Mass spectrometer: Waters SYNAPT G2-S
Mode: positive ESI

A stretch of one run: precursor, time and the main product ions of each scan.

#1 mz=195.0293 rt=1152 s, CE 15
intense (over 33%) | 134.9926, 179.0346
moderate (8 to 33%) | 195.0264, 180.0398, 165.0413, 118.9968, 65.0373, 137.0119, 153.0031, 116.9834

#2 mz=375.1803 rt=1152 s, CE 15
intense (over 33%) | 179.0342, 195.0294, 118.9979
moderate (8 to 33%) | 237.0751, 180.0358, 255.0656, 137.0087, 197.0442, 75.0265, 221.0810

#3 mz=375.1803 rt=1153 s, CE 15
intense (over 33%) | 179.0349, 195.0289
moderate (8 to 33%) | 118.9984, 197.0452, 180.0356, 137.0076, 121.0140, 237.0779, 196.0294, 119.9989

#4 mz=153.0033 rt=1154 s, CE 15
intense (over 33%) | 57.0217, 125.8675, 138.1371, 120.9782, 126.1338, 144.0402, 67.0306, 145.8941
moderate (8 to 33%) | 106.9979, 135.0942

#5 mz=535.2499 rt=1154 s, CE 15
intense (over 33%) | 255.0328, 253.0179, 256.0303, 178.9997
moderate (8 to 33%) | 254.0160, 180.9971, 180.0022, 179.0040, 194.9953, 297.0853

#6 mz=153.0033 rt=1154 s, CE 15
intense (over 33%) | 145.8956, 136.9888, 137.0040, 67.9888, 108.9787, 77.9269, 135.1032

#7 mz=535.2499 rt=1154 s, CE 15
intense (over 33%) | 179.0021, 255.0322, 253.0156
moderate (8 to 33%) | 256.0301, 475.7194, 254.0169, 180.0029, 192.9784, 193.9824, 255.0171

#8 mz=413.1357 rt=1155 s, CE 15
intense (over 33%) | 311.9511, 126.9936, 400.1323, 269.1061, 364.1946, 143.1523, 361.2813, 131.8763, 304.2550, 353.7561

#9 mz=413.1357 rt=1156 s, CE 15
intense (over 33%) | 374.2421, 221.0424, 179.0345, 273.0850, 249.3123, 217.1290
moderate (8 to 33%) | 274.9942, 251.0983, 357.1640, 237.0772

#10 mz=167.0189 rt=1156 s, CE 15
intense (over 33%) | 153.0033, 137.0107, 92.8651, 153.0098, 135.9891, 129.0607, 134.9932
moderate (8 to 33%) | 115.0552, 75.0259, 74.9949

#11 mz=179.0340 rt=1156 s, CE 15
intense (over 33%) | 137.0086, 76.0309
moderate (8 to 33%) | 81.9310, 122.1494, 151.0242, 63.9683, 72.8949, 125.9155, 119.0299, 76.8943

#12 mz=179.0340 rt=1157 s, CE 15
intense (over 33%) | 118.9986, 95.0258, 123.0114, 119.1516, 105.0206, 104.9453, 139.0196
moderate (8 to 33%) | 137.0046, 143.9381, 120.9742

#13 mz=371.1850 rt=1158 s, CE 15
intense (over 33%) | 179.0339, 195.0294, 118.9978
moderate (8 to 33%) | 197.0443, 237.0749, 121.0135, 137.0092, 213.0396, 255.0690, 119.0847

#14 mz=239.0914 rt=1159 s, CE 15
intense (over 33%) | 177.9579, 196.9524, 192.9823, 145.0467, 197.0337, 98.1373, 137.9018, 94.0669, 179.0419, 133.0473

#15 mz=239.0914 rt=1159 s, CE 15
intense (over 33%) | 179.0328, 163.0594, 194.9599, 223.2194, 177.9572, 121.0105
moderate (8 to 33%) | 198.0255, 107.0123, 192.9832

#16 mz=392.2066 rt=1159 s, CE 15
intense (over 33%) | 179.0343, 195.0290, 118.9981, 237.0771
moderate (8 to 33%) | 197.0439, 119.0853, 239.0904, 180.0354, 255.0653, 221.0807

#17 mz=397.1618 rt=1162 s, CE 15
intense (over 33%) | 397.1616, 179.0341, 195.0293
moderate (8 to 33%) | 180.0345, 255.0657, 219.0669
faint (up to 8%) | 151.0249, 198.0474, 196.0317, 199.0470

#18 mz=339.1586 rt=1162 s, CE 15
intense (over 33%) | 181.0344, 241.2939, 295.0950, 114.0919, 242.1440, 284.8891

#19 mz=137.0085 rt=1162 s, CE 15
intense (over 33%) | 136.0850

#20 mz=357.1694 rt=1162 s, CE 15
intense (over 33%) | 179.0351, 180.0358, 340.2404, 195.0280, 195.0355, 197.0462, 256.1118
moderate (8 to 33%) | 280.1003, 314.9957, 268.2991

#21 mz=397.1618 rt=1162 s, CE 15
intense (over 33%) | 397.1604, 179.0353
moderate (8 to 33%) | 195.0319, 237.0747, 219.0677
faint (up to 8%) | 118.9965, 75.0263, 197.0448, 193.0501, 256.0672

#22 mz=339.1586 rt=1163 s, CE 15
intense (over 33%) | 257.0650, 321.1869, 260.2413, 192.9783
moderate (8 to 33%) | 273.0786, 250.9662, 313.2270, 100.9970

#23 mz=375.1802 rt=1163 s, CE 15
intense (over 33%) | 179.0342, 195.0286, 118.9980
moderate (8 to 33%) | 237.0763, 121.0122, 119.0856, 197.0443, 180.0379, 255.0649, 137.0077

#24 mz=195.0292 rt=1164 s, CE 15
intense (over 33%) | 134.9926, 153.0034, 179.0346
moderate (8 to 33%) | 104.9807, 135.0625, 151.0257, 105.0205, 74.0094, 119.0323, 167.0238

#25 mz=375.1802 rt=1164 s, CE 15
intense (over 33%) | 179.0344, 195.0296
moderate (8 to 33%) | 118.9980, 197.0449, 137.0089, 121.0135, 75.0256, 181.0323, 119.0857, 237.0758

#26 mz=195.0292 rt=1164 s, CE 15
intense (over 33%) | 134.9922, 179.0336, 180.0350
moderate (8 to 33%) | 116.9851, 75.0254, 135.9931, 151.0264, 121.0149, 167.0201, 134.9979

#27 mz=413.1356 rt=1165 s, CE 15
intense (over 33%) | 362.8636, 389.9588, 243.0046
moderate (8 to 33%) | 372.8661, 367.7529, 387.4538, 114.0588, 226.8083, 332.1890, 409.0315

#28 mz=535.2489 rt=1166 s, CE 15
intense (over 33%) | 255.0323, 179.0012
moderate (8 to 33%) | 297.0795, 253.0142, 256.0314, 181.0012, 180.0021, 331.0663, 194.9958, 195.0301

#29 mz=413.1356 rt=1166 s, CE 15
intense (over 33%) | 195.0282, 311.0449, 341.8614, 372.9816, 397.1735, 239.0908, 150.9489, 118.9954, 258.0682, 128.8576

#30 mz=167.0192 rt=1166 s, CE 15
intense (over 33%) | 134.9931, 118.9974, 120.9933, 91.0198, 153.0021, 101.8930, 109.0316, 104.9806, 122.9920
moderate (8 to 33%) | 151.0252

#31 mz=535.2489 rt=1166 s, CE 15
intense (over 33%) | 179.0017, 255.0320, 253.0168
moderate (8 to 33%) | 257.0249, 254.0156, 239.0004, 256.0368, 255.0202, 310.7412, 295.0597

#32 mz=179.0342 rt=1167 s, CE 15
intense (over 33%) | 139.9961, 120.0803, 102.1203, 147.0246, 177.1136, 89.9123, 137.0130, 63.0263, 50.0255, 54.9836

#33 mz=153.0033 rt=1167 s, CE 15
intense (over 33%) | 50.4050
moderate (8 to 33%) | 79.1556, 105.0168

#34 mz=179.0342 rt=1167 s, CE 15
intense (over 33%) | 137.0105, 118.9989, 78.9861, 104.9837, 120.9764, 121.0143, 137.0414, 122.9924, 151.0715, 177.0175

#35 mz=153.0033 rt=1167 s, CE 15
intense (over 33%) | 118.9988, 50.4997
moderate (8 to 33%) | 75.0252

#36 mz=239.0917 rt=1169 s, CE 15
intense (over 33%) | 197.0261, 192.9822, 195.0276, 81.0707, 118.9980, 180.9630, 135.0565, 193.0177, 166.9278, 183.8576

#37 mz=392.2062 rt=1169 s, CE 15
intense (over 33%) | 179.0348, 195.0296, 118.9980, 237.0758, 197.0453
moderate (8 to 33%) | 357.1701, 239.0909, 180.0350, 137.0083, 119.0855

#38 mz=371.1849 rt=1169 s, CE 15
intense (over 33%) | 179.0338, 195.0290
moderate (8 to 33%) | 118.9979, 197.0444, 255.0658, 237.0754, 121.0138, 219.0651, 137.0090
faint (up to 8%) | 119.0844

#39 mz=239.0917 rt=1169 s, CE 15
intense (over 33%) | 179.2301, 179.0320, 168.0826, 197.0077, 192.9843, 174.9415, 75.0263, 182.9411, 215.0336, 168.0072

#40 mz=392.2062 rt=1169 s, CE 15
intense (over 33%) | 179.0342, 195.0288, 237.0764
moderate (8 to 33%) | 239.0928, 197.0447, 118.9982, 339.1590, 221.0799, 357.1707, 119.0864

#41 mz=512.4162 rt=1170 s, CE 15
intense (over 33%) | 52.9787, 413.4237, 204.2561, 244.2674
moderate (8 to 33%) | 66.8931, 453.9557, 472.7778, 114.9733, 217.7541, 170.7938

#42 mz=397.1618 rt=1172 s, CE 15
intense (over 33%) | 179.0340, 397.1636, 195.0292
moderate (8 to 33%) | 118.9981, 91.0543, 119.0847, 255.0656, 197.0436, 320.9548, 274.0773

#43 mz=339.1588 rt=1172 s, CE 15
intense (over 33%) | 88.7707, 258.2785, 149.8019, 114.7741, 160.3005, 166.1333, 321.3209

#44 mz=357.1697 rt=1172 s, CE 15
intense (over 33%) | 179.0312, 180.0411, 239.9142, 179.0361, 118.9974, 135.0620, 198.0483, 83.9232
moderate (8 to 33%) | 274.0740, 75.0258

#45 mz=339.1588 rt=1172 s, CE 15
intense (over 33%) | 251.8829, 227.0792, 161.0813, 210.0540, 283.8793

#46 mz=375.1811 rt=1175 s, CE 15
intense (over 33%) | 179.0339, 195.0291, 118.9979
moderate (8 to 33%) | 180.0373, 197.0452, 121.0138, 137.0088, 255.0656, 237.0760, 119.0857

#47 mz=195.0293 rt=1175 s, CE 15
intense (over 33%) | 134.9931, 179.0354, 118.9977
moderate (8 to 33%) | 153.0021, 151.0248, 91.0220, 136.9922, 156.0067, 180.0307, 195.0268

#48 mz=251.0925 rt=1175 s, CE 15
intense (over 33%) | 192.9796, 194.9611, 212.9676
moderate (8 to 33%) | 134.9929, 135.0628, 196.0294, 164.9487, 193.9761, 153.0025, 195.0270

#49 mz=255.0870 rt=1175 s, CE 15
intense (over 33%) | 134.9929, 195.0308, 153.0017, 194.9609, 137.0092
moderate (8 to 33%) | 118.9983, 182.9235, 104.9834, 107.0710, 171.1041

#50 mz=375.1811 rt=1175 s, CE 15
intense (over 33%) | 179.0339, 195.0289, 118.9980
moderate (8 to 33%) | 180.0360, 197.0441, 121.0140, 137.0093, 237.0754, 219.0635, 75.0268

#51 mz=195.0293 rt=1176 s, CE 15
intense (over 33%) | 134.9938, 179.0338, 135.0625, 153.0051
moderate (8 to 33%) | 136.9915, 118.9974, 104.9821, 116.9835, 106.9798, 174.1455

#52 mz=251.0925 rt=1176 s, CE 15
intense (over 33%) | 192.9781, 179.0346, 195.0268, 134.9935, 135.0616
moderate (8 to 33%) | 104.9819, 214.9520, 120.9809, 210.0446, 194.9576

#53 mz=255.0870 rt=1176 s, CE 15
intense (over 33%) | 134.9926, 213.0383, 135.9909
moderate (8 to 33%) | 118.9985, 138.0112, 192.9812, 76.0312, 166.9251, 105.9568, 121.0020

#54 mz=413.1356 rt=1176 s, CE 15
intense (over 33%) | 279.3235, 270.7744, 210.1728, 369.1076, 350.2921, 268.8467, 371.3929, 138.8830, 251.0823, 251.9708

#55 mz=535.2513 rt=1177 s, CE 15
intense (over 33%) | 179.0012, 255.0297, 253.0171
moderate (8 to 33%) | 194.9965, 256.0290, 253.0121, 192.9800, 297.0789, 271.0221, 193.9839

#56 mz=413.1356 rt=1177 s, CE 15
intense (over 33%) | 236.0943, 339.7091, 373.0466, 250.9886, 372.9793, 296.9644, 174.9486
moderate (8 to 33%) | 179.0351, 212.8525, 255.0720

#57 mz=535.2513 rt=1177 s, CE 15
intense (over 33%) | 179.0003, 255.0312, 253.0168
moderate (8 to 33%) | 180.0000, 256.0365, 257.0281, 295.0599, 173.9735, 254.0155, 135.0300

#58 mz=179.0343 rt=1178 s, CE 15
intense (over 33%) | 137.0108, 133.0137, 136.0201, 115.0051, 124.1406, 118.9989, 51.9163, 66.0104, 110.0251, 130.0992

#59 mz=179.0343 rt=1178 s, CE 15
intense (over 33%) | 118.9984, 121.0110, 75.0274, 138.0446, 133.1238, 136.0209, 124.0754, 115.0014, 137.0081

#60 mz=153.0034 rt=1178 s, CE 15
intense (over 33%) | 139.9654, 87.1145, 140.0003, 64.9278, 118.9989, 136.0090, 122.0851, 136.8486, 113.0593
moderate (8 to 33%) | 111.0653

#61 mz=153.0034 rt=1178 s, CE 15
intense (over 33%) | 143.3069, 128.5995, 85.3426, 130.6605, 115.8820, 64.5263

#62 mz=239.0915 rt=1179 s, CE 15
intense (over 33%) | 136.9892, 180.0346, 179.0355, 140.1712, 164.9514, 197.0222, 151.0547, 195.0281, 180.0220, 228.1393

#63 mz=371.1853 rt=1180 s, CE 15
intense (over 33%) | 179.0338, 195.0289
moderate (8 to 33%) | 237.0769, 197.0448, 118.9979, 119.0865, 221.0814, 219.0655, 357.1664, 255.0665

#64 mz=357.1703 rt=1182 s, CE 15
intense (over 33%) | 325.9171, 54.9938, 179.0336, 181.0247, 195.0321, 70.8866, 118.9964, 237.0712, 229.8973, 237.2136

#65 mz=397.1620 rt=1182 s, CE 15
intense (over 33%) | 397.1627, 179.0353
moderate (8 to 33%) | 377.9084, 195.0306, 118.9992, 255.0675, 219.0659, 281.0816
faint (up to 8%) | 120.9944, 197.0475

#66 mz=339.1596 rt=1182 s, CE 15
intense (over 33%) | 246.7289, 52.0153, 72.9644, 211.0579

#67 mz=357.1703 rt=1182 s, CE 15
intense (over 33%) | 179.0316, 179.0365
moderate (8 to 33%) | 268.3056, 195.0272, 118.9990, 121.0143, 238.0765, 255.0637, 320.0219, 197.0444

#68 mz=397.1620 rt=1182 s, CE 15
intense (over 33%) | 397.1635
moderate (8 to 33%) | 195.0295, 179.0343, 121.0151, 199.0190, 219.0657
faint (up to 8%) | 197.0464, 255.0683, 153.0088, 260.2395

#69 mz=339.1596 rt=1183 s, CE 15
intense (over 33%) | 184.0660, 322.2277, 284.2158

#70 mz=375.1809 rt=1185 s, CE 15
intense (over 33%) | 179.0344, 195.0292, 118.9975
moderate (8 to 33%) | 180.0368, 197.0447, 121.0129, 255.0643, 237.0766, 196.0323, 219.0647

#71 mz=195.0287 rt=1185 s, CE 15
intense (over 33%) | 179.0355, 134.9930, 135.9940, 153.0038
moderate (8 to 33%) | 155.0012, 118.9989, 121.0125, 151.0220, 118.9942, 117.9819

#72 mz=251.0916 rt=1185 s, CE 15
intense (over 33%) | 192.9810, 179.0312, 179.0364, 134.9948, 91.0511
moderate (8 to 33%) | 99.0138, 115.0038, 195.0307, 82.9079, 166.1519

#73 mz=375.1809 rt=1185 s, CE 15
intense (over 33%) | 179.0345, 195.0290
moderate (8 to 33%) | 197.0454, 118.9978, 237.0761, 121.0141, 219.0654, 180.0365, 196.0307, 137.0094

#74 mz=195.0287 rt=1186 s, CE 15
intense (over 33%) | 134.9923
moderate (8 to 33%) | 153.0023, 179.0351, 136.9862, 135.9914, 149.0404
faint (up to 8%) | 154.9864, 150.0476, 118.9793, 121.0132

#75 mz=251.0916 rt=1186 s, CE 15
intense (over 33%) | 179.0336, 192.9796, 133.0503
moderate (8 to 33%) | 134.9948, 192.9843, 180.0377, 194.9638, 182.9235, 195.0247, 120.9787

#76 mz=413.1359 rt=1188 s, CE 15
intense (over 33%) | 272.8048, 306.2668, 378.7853, 292.3380, 397.6681, 145.8506, 362.8299, 341.1335, 252.0943, 235.0488

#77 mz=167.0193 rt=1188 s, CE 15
intense (over 33%) | 134.9908, 153.0036, 120.0028, 135.9924
moderate (8 to 33%) | 137.0114, 116.9811, 138.0061, 104.9428, 118.9990, 163.0739

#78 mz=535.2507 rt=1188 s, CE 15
intense (over 33%) | 179.0011, 255.0315, 253.0168, 297.0797
moderate (8 to 33%) | 254.0193, 256.0325, 194.9974, 176.9842, 257.0325, 210.9896

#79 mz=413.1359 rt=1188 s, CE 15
intense (over 33%) | 179.0336, 292.7985, 118.9991, 396.3324, 413.1332, 120.9957
moderate (8 to 33%) | 189.1518, 237.0785, 250.9855, 121.0137

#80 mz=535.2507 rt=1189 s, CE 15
intense (over 33%) | 255.0316, 179.0011, 253.0184, 180.0016
moderate (8 to 33%) | 256.0373, 256.0316, 272.1983, 257.0322, 299.0841, 254.0201

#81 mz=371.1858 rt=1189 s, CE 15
intense (over 33%) | 179.0348, 195.0302, 118.9983
moderate (8 to 33%) | 197.0446, 237.0756, 121.0136, 255.0661, 221.0800, 239.0925, 339.1581

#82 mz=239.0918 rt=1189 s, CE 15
intense (over 33%) | 179.0348, 197.0254, 197.0348, 180.0371, 119.0011
moderate (8 to 33%) | 163.9704, 209.0482, 91.0527, 133.1168, 195.0270

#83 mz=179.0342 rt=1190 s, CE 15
intense (over 33%) | 138.0112, 75.0262, 144.7214, 121.0155, 80.1351

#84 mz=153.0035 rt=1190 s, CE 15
intense (over 33%) | 118.9972, 75.0260, 68.6657

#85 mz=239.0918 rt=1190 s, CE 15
intense (over 33%) | 197.0276, 179.0349, 179.0179, 180.0303, 180.9954, 136.9699, 135.0658, 137.0079
moderate (8 to 33%) | 194.9630, 194.0149

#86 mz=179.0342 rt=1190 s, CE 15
intense (over 33%) | 119.0004, 137.0666, 151.0269, 75.0263, 122.9905, 137.0092

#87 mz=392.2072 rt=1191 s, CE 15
intense (over 33%) | 179.0341, 195.0289, 118.9979, 197.0448, 237.0759
moderate (8 to 33%) | 137.0088, 180.0354, 239.0917, 121.0141, 119.0859

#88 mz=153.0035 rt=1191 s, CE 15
intense (over 33%) | 51.8450, 119.9972

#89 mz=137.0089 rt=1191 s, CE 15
intense (over 33%) | 53.9007, 73.0394, 128.8259, 102.1347, 52.0146, 69.9122, 73.0705, 120.0904, 87.1162, 92.0103

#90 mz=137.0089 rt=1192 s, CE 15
intense (over 33%) | 59.6628

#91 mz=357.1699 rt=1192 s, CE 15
intense (over 33%) | 195.0299, 268.3017
moderate (8 to 33%) | 313.9085, 179.0331, 342.1952, 238.8270, 98.0385, 282.1122, 219.0236, 169.8234

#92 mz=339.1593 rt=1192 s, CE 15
intense (over 33%) | 288.1053, 173.8488, 179.0329, 324.2285, 159.0349

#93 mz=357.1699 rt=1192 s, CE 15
intense (over 33%) | 195.0292, 179.0348, 118.9988
moderate (8 to 33%) | 199.0224, 104.9849, 56.0067, 193.0521, 198.0420, 277.8559, 181.2151

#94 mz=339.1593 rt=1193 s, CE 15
intense (over 33%) | 308.0945, 301.8846, 179.0687, 53.9278, 186.0214, 193.0467

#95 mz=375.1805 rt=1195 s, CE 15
intense (over 33%) | 179.0341, 195.0293
moderate (8 to 33%) | 118.9982, 237.0752, 197.0440, 196.0311, 121.0136, 255.0664, 180.0387, 119.0857

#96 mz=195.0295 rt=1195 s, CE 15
intense (over 33%) | 134.9922, 179.0355, 153.0038
moderate (8 to 33%) | 135.0612, 179.0310, 135.9917, 118.9799, 95.0611, 122.9944, 106.9648

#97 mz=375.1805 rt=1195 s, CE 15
intense (over 33%) | 179.0345, 195.0289, 118.9982
moderate (8 to 33%) | 255.0654, 121.0136, 197.0443, 180.0355, 196.0301, 237.0781, 137.0091

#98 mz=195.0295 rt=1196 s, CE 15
intense (over 33%) | 134.9931, 153.0041, 179.0337, 179.0392
moderate (8 to 33%) | 181.0165, 118.9998, 135.0628, 195.0277, 151.0258, 137.0087

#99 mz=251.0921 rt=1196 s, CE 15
intense (over 33%) | 192.9821, 134.9930, 195.0310, 194.9590, 216.9874, 232.0891, 179.0312
moderate (8 to 33%) | 179.0357, 178.9663, 211.0627

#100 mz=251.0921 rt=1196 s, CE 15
intense (over 33%) | 195.0274, 134.9906, 192.9843, 181.0336, 194.9567, 62.9576, 157.0461, 166.9302, 179.0366, 236.1158
